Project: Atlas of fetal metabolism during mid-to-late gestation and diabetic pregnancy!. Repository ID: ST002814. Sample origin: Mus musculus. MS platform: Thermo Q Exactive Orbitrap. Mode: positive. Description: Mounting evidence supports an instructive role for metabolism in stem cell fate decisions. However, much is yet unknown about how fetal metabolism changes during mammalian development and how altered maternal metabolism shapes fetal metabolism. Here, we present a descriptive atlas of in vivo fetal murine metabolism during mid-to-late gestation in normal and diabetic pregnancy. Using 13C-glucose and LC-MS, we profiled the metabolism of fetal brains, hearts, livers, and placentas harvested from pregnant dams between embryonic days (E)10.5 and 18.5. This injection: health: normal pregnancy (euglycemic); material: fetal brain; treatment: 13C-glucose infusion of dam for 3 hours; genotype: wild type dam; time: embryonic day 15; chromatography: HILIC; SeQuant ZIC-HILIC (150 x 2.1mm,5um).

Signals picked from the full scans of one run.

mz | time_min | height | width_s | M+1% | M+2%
488.069 | 11.11 | 1.1e4 | 14 | - | -
392.286 | 11.11 | 8.7e3 | 76 | - | -
116.038 | 11.11 | 8.6e3 | 20 | - | -
178.986 | 11.11 | 6.6e3 | 86 | - | -
177.054 | 11.11 | 6.4e3 | 55 | - | -
400.146 | 11.11 | 5.7e3 | 44 | - | -
112.087 | 11.17 | 7.8e4 | 138 | - | -
424.101 | 11.17 | 4.7e4 | 20 | 27 | -
344.184 | 11.17 | 3.3e4 | 24 | - | -
486.062 | 11.17 | 3.1e4 | 20 | 49 | -
163.107 | 11.17 | 2.7e4 | 31 | - | -
133.102 | 11.17 | 2.1e4 | 28 | - | -
133.101 | 11.17 | 2.0e4 | 27 | - | -
217.950 | 11.17 | 1.8e4 | 103 | - | -
177.061 | 11.17 | 1.8e4 | 24 | - | -
137.110 | 11.17 | 1.5e4 | 28 | - | -
387.139 | 11.17 | 1.4e4 | 24 | - | -
133.104 | 11.17 | 1.1e4 | 17 | - | -
446.083 | 11.17 | 1.1e4 | 14 | - | -
508.044 | 11.17 | 1.0e4 | 17 | - | -
180.904 | 11.17 | 1.0e4 | 86 | - | -
133.118 | 11.17 | 9.3e3 | 21 | - | -
274.273 | 11.17 | 8.1e3 | 86 | - | -
161.103 | 11.17 | 7.8e3 | 13 | - | -
157.086 | 11.17 | 7.7e3 | 83 | - | -
202.107 | 11.17 | 7.5e3 | 123 | - | -
136.107 | 11.22 | 5.1e4 | 31 | - | -
155.079 | 11.22 | 4.1e4 | 31 | - | -
212.131 | 11.22 | 3.2e4 | 21 | - | -
70.066 | 11.22 | 1.3e4 | 21 | - | -
119.081 | 11.22 | 9.7e3 | 24 | - | -
177.086 | 11.22 | 8.1e3 | 34 | - | -
410.030 | 11.22 | 7.7e3 | 79 | - | -
170.129 | 11.22 | 6.9e3 | 107 | - | -
185.990 | 11.22 | 6.8e3 | 83 | - | -
134.094 | 11.28 | 2.5e4 | 28 | - | -
186.112 | 11.28 | 7.6e3 | 100 | - | -
220.925 | 11.34 | 3.0e4 | 100 | - | -
133.114 | 11.34 | 2.9e4 | 24 | - | -
214.646 | 11.34 | 9.4e3 | 28 | - | -
229.199 | 11.34 | 9.0e3 | 120 | - | -
116.084 | 11.34 | 7.7e3 | 24 | - | -
104.044 | 11.34 | 6.9e3 | 24 | - | -
100.112 | 11.39 | 1.2e5 | 45 | 6 | -
142.948 | 11.39 | 9.7e4 | 103 | - | -
203.006 | 11.39 | 2.9e4 | 127 | - | -
235.164 | 11.39 | 1.1e4 | 24 | - | -
300.891 | 11.39 | 8.4e3 | 72 | - | -
369.249 | 11.45 | 1.5e5 | 28 | 20 | -
164.930 | 11.45 | 4.4e4 | 93 | - | -
185.128 | 11.45 | 3.1e4 | 31 | - | -
223.954 | 11.45 | 1.6e4 | 89 | - | -
239.932 | 11.45 | 9.2e3 | 83 | - | -
128.107 | 11.45 | 6.8e3 | 31 | - | -
122.060 | 11.45 | 5.9e3 | 69 | - | -
358.029 | 11.51 | 3.2e4 | 24 | - | -
362.984 | 11.51 | 2.6e4 | 28 | - | -
118.100 | 11.51 | 7.8e3 | 69 | - | -
187.096 | 11.51 | 7.0e3 | 52 | - | -
357.249 | 11.57 | 1.5e5 | 31 | 20 | -
598.067 | 11.57 | 7.4e4 | 21 | 30 | 19
603.023 | 11.57 | 2.8e4 | 17 | - | -
201.972 | 11.57 | 1.4e4 | 93 | - | -
158.922 | 11.57 | 1.3e4 | 100 | - | -
242.999 | 11.57 | 1.3e4 | 93 | - | -
601.076 | 11.57 | 1.1e4 | 14 | - | -
422.035 | 11.57 | 9.7e3 | 17 | - | -
232.165 | 11.57 | 7.6e3 | 17 | - | -
175.107 | 11.57 | 5.7e3 | 52 | - | -
236.112 | 11.57 | 5.3e3 | 52 | - | -
212.127 | 11.63 | 7.5e4 | 41 | 7 | -
499.079 | 11.63 | 3.8e4 | 17 | - | -
179.128 | 11.63 | 2.8e4 | 28 | - | -
405.008 | 11.63 | 1.7e4 | 17 | - | -
171.137 | 11.63 | 1.3e4 | 69 | - | -
521.061 | 11.63 | 1.2e4 | 17 | - | -
391.960 | 11.63 | 9.0e3 | 83 | - | -
174.160 | 11.63 | 6.0e3 | 21 | - | -
372.215 | 11.68 | 1.5e5 | 21 | 14 | -
161.182 | 11.68 | 5.6e4 | 14 | - | -
161.150 | 11.68 | 5.3e4 | 17 | - | -
144.102 | 11.68 | 4.3e4 | 31 | - | -
161.121 | 11.68 | 4.2e4 | 28 | - | -
161.123 | 11.68 | 3.9e4 | 24 | - | -
563.976 | 11.68 | 1.8e4 | 31 | - | -
212.139 | 11.68 | 1.8e4 | 52 | - | -
161.137 | 11.68 | 1.8e4 | 24 | - | -
161.101 | 11.68 | 1.5e4 | 28 | - | -
562.993 | 11.68 | 1.3e4 | 28 | - | -
161.156 | 11.68 | 1.3e4 | 17 | - | -
545.979 | 11.68 | 1.3e4 | 28 | - | -
205.118 | 11.68 | 1.2e4 | 45 | - | -
275.090 | 11.68 | 1.2e4 | 86 | - | -
354.035 | 11.68 | 1.1e4 | 103 | - | -
164.128 | 11.68 | 1.1e4 | 38 | - | -
303.068 | 11.68 | 1.0e4 | 17 | - | -
161.117 | 11.68 | 9.3e3 | 20 | - | -
581.003 | 11.68 | 8.3e3 | 28 | - | -
240.170 | 11.68 | 7.4e3 | 69 | - | -
115.076 | 11.68 | 6.9e3 | 103 | - | -
183.110 | 11.74 | 8.2e4 | 24 | 8 | -
523.997 | 11.74 | 8.0e4 | 31 | 16 | -
162.125 | 11.74 | 3.8e4 | 24 | - | -
205.092 | 11.74 | 3.7e4 | 24 | - | -
243.157 | 11.74 | 1.8e4 | 31 | - | -
281.087 | 11.74 | 1.3e4 | 24 | - | -
116.107 | 11.74 | 1.3e4 | 52 | - | -
586.993 | 11.74 | 1.2e4 | 24 | - | -
223.090 | 11.74 | 1.1e4 | 17 | - | -
218.149 | 11.74 | 1.0e4 | 24 | - | -
273.959 | 11.74 | 8.5e3 | 65 | - | -
585.958 | 11.74 | 8.5e3 | 14 | - | -
260.010 | 11.74 | 7.9e3 | 86 | - | -
281.128 | 11.74 | 7.3e3 | 14 | - | -
190.131 | 11.74 | 7.3e3 | 17 | - | -
215.164 | 11.74 | 6.6e3 | 93 | - | -
268.190 | 11.74 | 6.5e3 | 48 | - | -
286.201 | 11.74 | 6.5e3 | 38 | - | -
244.033 | 11.74 | 6.4e3 | 59 | - | -
330.201 | 11.74 | 6.2e3 | 103 | - | -
118.091 | 11.74 | 5.6e3 | 45 | - | -
192.167 | 11.74 | 5.3e3 | 35 | - | -
156.138 | 11.74 | 5.1e3 | 49 | - | -
212.130 | 11.80 | 5.7e4 | 17 | - | -
161.075 | 11.80 | 4.2e4 | 24 | - | -
161.152 | 11.80 | 4.0e4 | 14 | - | -
161.107 | 11.80 | 3.1e4 | 35 | - | -
188.139 | 11.80 | 1.7e4 | 24 | - | -
161.119 | 11.80 | 1.6e4 | 24 | - | -
254.161 | 11.80 | 1.0e4 | 28 | - | -
375.937 | 11.80 | 9.5e3 | 93 | - | -
212.033 | 11.80 | 8.3e3 | 76 | - | -
290.034 | 11.80 | 7.5e3 | 72 | - | -
166.975 | 11.80 | 6.7e3 | 59 | - | -
402.875 | 11.80 | 5.2e3 | 48 | - | -
207.134 | 11.86 | 1.7e4 | 38 | - | -
152.070 | 11.86 | 6.8e3 | 34 | - | -
128.953 | 11.92 | 5.9e4 | 89 | - | -
168.946 | 11.92 | 2.0e4 | 76 | - | -
256.058 | 11.92 | 2.0e4 | 89 | - | -
162.929 | 11.92 | 1.9e4 | 83 | - | -
160.108 | 11.92 | 1.8e4 | 47 | - | -
319.160 | 11.92 | 9.0e3 | 28 | - | -
198.001 | 11.92 | 8.9e3 | 89 | - | -
351.937 | 11.92 | 8.7e3 | 69 | - | -
136.950 | 11.92 | 7.4e3 | 56 | - | -
370.981 | 11.92 | 7.3e3 | 34 | - | -
432.886 | 11.92 | 6.8e3 | 66 | - | -
106.972 | 11.92 | 6.1e3 | 48 | - | -
184.133 | 11.92 | 6.0e3 | 73 | - | -
418.892 | 11.92 | 5.2e3 | 28 | - | -
81.045 | 11.92 | 5.0e3 | 34 | - | -
212.175 | 11.97 | 6.5e4 | 21 | - | -
212.011 | 11.97 | 5.2e4 | 52 | - | -
291.068 | 11.97 | 9.6e3 | 86 | - | -
216.066 | 11.97 | 9.3e3 | 114 | - | -
222.920 | 11.97 | 9.0e3 | 79 | - | -
396.915 | 11.97 | 8.9e3 | 83 | - | -
487.212 | 11.97 | 8.9e3 | 17 | - | -
96.958 | 11.97 | 7.9e3 | 86 | - | -
118.072 | 11.97 | 7.6e3 | 72 | - | -
226.936 | 11.97 | 6.9e3 | 24 | - | -
104.067 | 11.97 | 5.7e3 | 79 | - | -
193.002 | 11.97 | 5.5e3 | 21 | - | -
325.160 | 12.03 | 7.9e4 | 28 | 14 | -
120.972 | 12.03 | 2.2e4 | 73 | - | -
347.141 | 12.03 | 2.0e4 | 24 | - | -
203.150 | 12.03 | 1.5e4 | 27 | - | -
274.056 | 12.03 | 1.3e4 | 62 | - | -
162.907 | 12.03 | 1.1e4 | 31 | - | -
277.094 | 12.03 | 1.1e4 | 139 | - | -
274.175 | 12.03 | 1.0e4 | 109 | - | -
322.909 | 12.03 | 9.6e3 | 65 | - | -
261.191 | 12.03 | 8.6e3 | 17 | - | -
242.906 | 12.03 | 8.2e3 | 79 | - | -
157.028 | 12.03 | 8.0e3 | 93 | - | -
374.902 | 12.03 | 7.0e3 | 49 | - | -
184.920 | 12.03 | 6.5e3 | 45 | - | -
261.120 | 12.09 | 3.6e4 | 100 | - | -
144.927 | 12.09 | 2.8e4 | 89 | - | -
122.006 | 12.09 | 2.7e4 | 76 | - | -
186.944 | 12.09 | 2.1e4 | 69 | - | -
202.921 | 12.09 | 1.5e4 | 62 | - | -
400.886 | 12.09 | 1.1e4 | 69 | - | -
186.912 | 12.09 | 8.7e3 | 66 | - | -
346.981 | 12.09 | 7.9e3 | 59 | - | -
274.993 | 12.09 | 7.3e3 | 62 | - | -
313.983 | 12.09 | 6.9e3 | 59 | - | -
126.053 | 12.09 | 6.1e3 | 17 | - | -
380.893 | 12.09 | 4.6e3 | 14 | - | -
212.014 | 12.14 | 6.8e4 | 21 | - | -
193.095 | 12.14 | 5.6e4 | 69 | - | -
209.069 | 12.14 | 3.1e4 | 38 | - | -
203.955 | 12.14 | 1.5e4 | 69 | - | -
297.960 | 12.14 | 1.3e4 | 93 | - | -
405.198 | 12.14 | 1.0e4 | 96 | - | -
197.008 | 12.14 | 6.2e3 | 49 | - | -
250.994 | 12.14 | 5.4e3 | 45 | - | -
244.932 | 12.14 | 4.8e3 | 34 | - | -
215.076 | 12.14 | 4.7e3 | 17 | - | -
